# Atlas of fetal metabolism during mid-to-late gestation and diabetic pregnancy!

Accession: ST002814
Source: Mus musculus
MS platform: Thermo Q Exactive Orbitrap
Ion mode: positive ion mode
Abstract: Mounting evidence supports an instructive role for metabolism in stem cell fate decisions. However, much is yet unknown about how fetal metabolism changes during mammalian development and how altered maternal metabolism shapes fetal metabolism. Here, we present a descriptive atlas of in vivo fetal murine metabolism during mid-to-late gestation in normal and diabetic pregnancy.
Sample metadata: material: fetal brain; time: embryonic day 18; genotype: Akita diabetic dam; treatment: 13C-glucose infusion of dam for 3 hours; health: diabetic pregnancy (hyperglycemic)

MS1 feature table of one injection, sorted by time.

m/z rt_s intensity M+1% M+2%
157.028 915 1.2e4 - -
221.022 915 6.0e3 - -
206.943 915 4.7e3 - -
118.090 915 4.7e3 - -
394.187 915 4.1e3 - -
340.027 919 8.6e3 - -
335.156 919 6.7e3 - -
212.061 922 4.6e4 - -
202.068 926 1.3e4 - -
312.999 926 7.6e3 - -
213.122 926 4.2e3 - -
156.138 926 4.2e3 - -
212.122 929 1.1e4 - -
179.010 929 5.9e3 - -
144.042 929 5.7e3 - -
194.097 929 5.4e3 - -
110.071 929 4.2e3 - -
122.006 932 4.6e4 - -
454.868 932 6.0e3 - -
153.050 932 5.6e3 - -
377.924 932 4.8e3 - -
118.090 932 4.4e3 - -
136.104 932 4.2e3 - -
212.048 936 9.4e3 - -
311.943 936 6.7e3 - -
187.107 936 6.4e3 - -
211.848 936 5.8e3 - -
108.081 936 5.7e3 - -
331.001 936 5.3e3 - -
124.043 936 4.7e3 - -
253.146 936 4.3e3 - -
272.257 936 4.1e3 - -
240.047 939 5.3e3 - -
94.065 939 5.2e3 - -
220.918 939 4.7e3 - -
232.190 939 4.6e3 - -
239.148 943 6.9e3 - -
118.072 943 5.1e3 - -
453.901 943 5.1e3 - -
314.178 943 5.0e3 - -
255.231 943 4.3e3 - -
106.972 946 6.1e3 - -
118.100 946 4.8e3 - -
164.136 946 4.7e3 - -
212.064 949 1.4e4 - -
197.008 949 1.3e4 - -
84.081 949 4.4e3 - -
212.130 953 4.2e4 - -
375.936 953 1.6e4 - -
437.923 953 7.0e3 - -
281.969 953 4.9e3 - -
221.073 953 4.5e3 - -
199.979 956 7.8e3 - -
545.996 956 6.5e3 - -
206.138 956 5.0e3 - -
135.080 956 4.6e3 - -
91.054 956 4.4e3 - -
212.175 960 4.1e4 - -
346.980 960 2.1e4 - -
225.019 960 6.0e3 - -
124.004 963 6.9e3 - -
252.048 963 6.7e3 - -
216.195 963 4.5e3 - -
100.024 963 4.4e3 - -
198.007 963 4.1e3 - -
198.000 967 3.9e4 - -
403.936 967 9.4e3 - -
280.983 967 8.6e3 - -
204.159 967 5.8e3 - -
198.016 967 5.4e3 - -
353.205 967 4.8e3 - -
378.899 970 1.4e4 - -
221.016 970 1.4e4 - -
212.049 970 1.0e4 - -
359.920 970 9.9e3 - -
325.959 970 8.5e3 - -
432.885 970 6.9e3 - -
421.320 970 6.7e3 - -
140.021 970 5.8e3 - -
331.943 970 5.7e3 - -
129.091 970 5.5e3 - -
249.195 970 5.5e3 - -
292.907 970 5.0e3 - -
394.187 970 5.0e3 - -
253.966 970 4.8e3 - -
279.092 970 4.5e3 - -
142.051 974 5.9e3 - -
621.442 977 6.9e3 - -
331.000 977 4.4e3 - -
174.000 981 1.7e4 - -
275.977 981 6.4e3 - -
143.070 981 5.6e3 - -
226.107 981 5.6e3 - -
240.047 981 5.1e3 - -
205.118 981 4.8e3 - -
219.970 981 4.7e3 - -
227.199 981 4.6e3 - -
212.127 984 4.1e4 - -
212.012 984 3.4e4 - -
209.068 984 3.4e4 - -
274.993 984 2.8e4 - -
370.980 984 1.0e4 - -
257.966 984 7.6e3 - -
304.935 984 5.9e3 - -
223.979 984 5.0e3 - -
255.231 984 5.0e3 - -
419.913 984 4.9e3 - -
288.194 984 4.0e3 - -
450.008 987 7.3e3 - -
342.200 987 5.5e3 - -
254.062 987 5.0e3 - -
251.977 991 2.2e4 - -
72.081 991 1.2e4 - -
259.962 991 6.2e3 - -
282.972 991 5.6e3 - -
267.975 991 5.1e3 - -
193.143 991 5.0e3 - -
212.059 994 4.0e4 - -
212.114 994 1.6e4 - -
239.963 994 1.0e4 - -
256.982 994 8.9e3 - -
352.970 994 5.9e3 - -
100.024 994 5.6e3 - -
212.073 998 1.8e4 - -
212.068 998 9.4e3 - -
179.010 998 5.2e3 - -
197.016 1001 7.1e4 - -
233.967 1001 1.4e4 - -
190.143 1001 5.9e3 - -
136.112 1001 4.8e3 - -
83.061 1001 4.8e3 - -
173.016 1004 1.5e4 - -
373.943 1004 9.4e3 - -
452.879 1004 7.3e3 - -
203.993 1004 7.1e3 - -
144.042 1004 6.6e3 - -
155.990 1004 5.6e3 - -
189.122 1004 5.5e3 - -
375.924 1004 5.0e3 - -
360.901 1004 4.8e3 - -
84.045 1004 4.7e3 - -
445.053 1004 4.6e3 - -
286.200 1004 4.3e3 - -
273.959 1008 4.5e4 - -
250.993 1008 2.6e4 - -
212.077 1008 1.1e4 - -
437.897 1008 6.4e3 - -
118.090 1008 5.1e3 - -
297.959 1012 3.3e4 - -
274.943 1012 1.6e4 - -
269.003 1012 1.0e4 - -
277.956 1012 9.9e3 - -
240.997 1012 6.5e3 - -
216.047 1012 6.2e3 - -
351.936 1015 2.7e4 - -
156.002 1015 8.0e3 - -
260.997 1015 7.2e3 - -
122.096 1015 4.5e3 - -
212.176 1018 3.5e4 - -
212.049 1018 8.9e3 - -
174.013 1018 5.4e3 - -
194.097 1018 4.6e3 - -
199.989 1018 4.2e3 - -
212.015 1022 1.2e4 - -
245.019 1022 8.0e3 - -
199.995 1025 1.9e4 - -
247.982 1025 1.2e4 - -
180.002 1025 7.5e3 - -
219.970 1025 4.0e3 - -
96.957 1029 1.1e4 - -
330.201 1029 5.0e3 - -
213.123 1029 3.9e3 - -
137.983 1032 3.9e4 - -
337.939 1032 8.2e3 - -
167.046 1032 6.8e3 - -
174.148 1032 6.6e3 - -
201.159 1032 5.2e3 - -
400.881 1032 4.4e3 - -
118.072 1032 4.4e3 - -
222.964 1032 4.2e3 - -
84.081 1032 4.2e3 - -
143.039 1036 1.3e5 - -
195.982 1036 3.1e4 - -
212.138 1036 1.5e4 - -
215.973 1036 1.4e4 - -
120.023 1036 1.2e4 - -
300.922 1036 1.2e4 - -
102.013 1036 7.8e3 - -
162.070 1036 7.4e3 - -
155.990 1036 5.3e3 - -
213.184 1036 5.2e3 - -
216.195 1036 4.9e3 - -
196.966 1039 1.1e4 - -
227.138 1039 3.9e3 - -
374.902 1043 2.1e4 - -
212.063 1043 2.0e4 - -
418.891 1043 1.7e4 - -
212.077 1043 1.5e4 - -
438.838 1043 5.7e3 - -
219.988 1043 5.6e3 - -
161.050 1043 4.2e3 - -
340.914 1046 2.0e4 - -
212.121 1046 8.7e3 - -
314.048 1046 5.3e3 - -
143.070 1046 5.2e3 - -
321.911 1046 5.0e3 - -
187.132 1046 4.9e3 - -
395.997 1046 4.8e3 - -
139.075 1046 4.7e3 - -
358.887 1046 4.2e3 - -
353.205 1046 4.2e3 - -
219.982 1049 4.0e4 - -
178.968 1049 1.2e4 - -
261.945 1049 7.7e3 - -
286.200 1049 6.3e3 - -
244.933 1049 5.9e3 - -
299.955 1049 5.5e3 - -
95.040 1049 5.3e3 - -
284.926 1049 5.2e3 - -
214.938 1049 5.2e3 - -
128.082 1049 5.0e3 - -
162.928 1053 3.4e4 - -
212.069 1053 7.6e3 - -
384.903 1053 7.5e3 - -
138.066 1053 4.8e3 - -
152.070 1053 4.0e3 - -
362.896 1056 1.8e4 - -
356.004 1056 9.0e3 - -
218.895 1056 8.7e3 - -
251.053 1056 6.7e3 - -
278.927 1056 6.6e3 - -
180.903 1056 5.2e3 - -
220.919 1056 5.0e3 - -
120.972 1060 5.6e4 14 13
203.955 1060 3.2e4 - -
136.949 1060 1.9e4 - -
198.961 1060 1.2e4 - -
161.998 1060 7.8e3 - -
200.950 1060 7.1e3 - -
222.945 1060 7.0e3 - -
258.927 1060 5.7e3 - -
384.878 1060 5.7e3 - -
224.940 1060 4.9e3 - -
296.925 1063 3.2e4 - -
406.886 1063 1.6e4 - -
187.944 1063 1.3e4 - -
215.075 1063 8.8e3 - -
378.872 1063 7.6e3 - -
300.909 1063 5.9e3 - -
188.027 1063 5.9e3 - -
294.055 1063 4.7e3 - -
218.948 1067 3.2e4 - -
422.863 1067 1.0e4 - -
78.956 1067 6.1e3 - -
284.866 1067 4.9e3 - -
118.090 1067 4.3e3 - -
126.052 1070 1.6e4 - -
260.911 1070 9.2e3 - -
524.855 1070 7.7e3 - -
217.081 1070 6.4e3 - -
242.909 1070 6.0e3 - -
380.019 1070 5.9e3 - -
118.050 1070 5.5e3 - -
100.039 1070 5.0e3 - -
226.107 1070 4.7e3 - -
238.897 1070 4.2e3 - -
186.943 1074 1.1e5 - -
164.929 1074 4.3e4 - -
212.175 1074 3.6e4 - -
228.950 1074 2.1e4 - -
184.961 1074 1.6e4 - -
264.932 1074 1.4e4 - -
262.937 1074 1.2e4 - -
306.927 1074 9.9e3 - -
280.910 1074 7.3e3 - -
528.827 1074 5.8e3 - -
159.101 1074 5.4e3 - -
146.925 1074 5.3e3 - -
225.122 1074 4.4e3 - -
202.921 1077 8.6e4 - -
226.936 1077 8.4e4 12 13
140.971 1077 6.2e4 - -
268.892 1077 4.8e4 - -
186.911 1077 2.2e4 - -
296.050 1077 2.1e4 - -
362.021 1077 1.7e4 - -
188.941 1077 1.7e4 - -
340.040 1077 1.5e4 - -
328.909 1077 1.3e4 - -
284.919 1077 1.0e4 - -
173.128 1077 9.9e3 - -
298.921 1077 9.8e3 - -
204.922 1077 8.7e3 - -
240.942 1077 5.5e3 - -
266.921 1077 5.5e3 - -
166.097 1077 4.6e3 - -
103.087 1077 4.5e3 - -
198.096 1077 4.5e3 - -
292.907 1080 6.6e4 10 13
484.893 1080 5.7e4 - -
206.943 1080 4.8e4 - -
180.963 1080 3.5e4 - -
308.884 1080 2.8e4 - -
250.932 1080 2.7e4 - -
226.903 1080 2.1e4 - -
374.856 1080 1.9e4 - -
402.014 1080 1.4e4 - -
414.848 1080 1.3e4 - -
266.896 1080 1.3e4 - -
424.021 1080 9.6e3 - -
306.901 1080 8.9e3 - -
162.045 1080 7.0e3 - -
201.123 1080 5.8e3 - -
134.081 1080 5.4e3 - -
358.878 1084 4.1e4 - -
398.871 1084 3.2e4 - -
464.842 1084 2.8e4 - -
312.906 1084 2.6e4 - -
212.179 1084 2.2e4 - -
378.878 1084 2.1e4 - -
530.812 1084 1.8e4 - -
356.896 1084 1.8e4 - -
286.927 1084 1.4e4 - -
570.807 1084 1.1e4 - -
212.136 1084 8.5e3 - -
440.876 1084 7.6e3 - -
150.026 1084 5.4e3 - -
370.232 1084 5.3e3 - -
212.090 1087 7.2e4 - -
444.849 1087 1.3e4 - -
636.777 1087 1.1e4 - -
678.784 1087 8.9e3 - -
546.790 1087 8.8e3 - -
506.849 1087 7.1e3 - -
287.220 1087 6.5e3 - -
462.856 1087 6.0e3 - -
183.137 1087 5.8e3 - -
139.029 1087 5.7e3 - -
342.168 1090 6.4e3 - -
331.001 1090 5.0e3 - -
612.835 1094 1.5e4 - -
915.792 1094 1.4e4 - -
782.772 1094 1.2e4 - -
665.817 1094 1.1e4 - -
604.805 1094 7.5e3 - -
531.814 1094 6.6e3 - -
151.086 1094 5.5e3 - -
204.159 1094 5.3e3 - -
402.881 1097 1.2e5 6 -
570.844 1097 8.5e4 - -
884.791 1097 7.9e4 14 -
446.844 1097 7.4e4 - -
694.844 1097 5.6e4 - -
758.817 1097 5.5e4 - -
89.108 1097 4.7e4 - -
256.058 1097 4.5e4 - -
705.836 1097 4.5e4 - -
676.808 1097 4.4e4 - -
663.844 1097 4.4e4 - -
811.800 1097 3.6e4 - -
261.120 1097 3.5e4 - -
590.853 1097 3.5e4 - -
769.808 1097 3.5e4 - -
643.835 1097 3.5e4 - -
601.844 1097 3.3e4 - -
142.005 1097 3.3e4 - -
853.791 1097 3.2e4 - -
552.808 1097 3.1e4 - -
486.836 1097 2.9e4 - -
937.773 1097 2.8e4 - -
789.817 1097 2.7e4 - -
614.809 1097 2.6e4 - -
212.032 1097 2.5e4 - -
696.817 1097 2.3e4 - -
530.829 1097 2.3e4 - -
559.854 1097 1.9e4 - -
873.800 1097 1.9e4 - -
831.809 1097 1.7e4 - -
862.809 1097 1.7e4 - -
946.792 1097 1.7e4 - -
990.754 1097 1.5e4 - -
128.936 1097 1.4e4 - -
948.762 1097 1.3e4 - -
517.863 1097 1.3e4 - -
759.319 1097 1.3e4 - -
707.808 1097 1.3e4 - -
717.328 1097 1.2e4 111 -
675.337 1097 1.1e4 - -
528.853 1097 1.1e4 - -
749.799 1097 1.1e4 - -
885.291 1097 1.1e4 105 -
801.310 1097 1.0e4 120 -
843.301 1097 9.9e3 - -
833.780 1097 9.9e3 - -
844.772 1097 9.3e3 - -
791.790 1097 9.0e3 - -
927.284 1097 8.9e3 - -
917.762 1097 8.1e3 - -
812.301 1097 7.7e3 - -
658.772 1097 6.8e3 - -
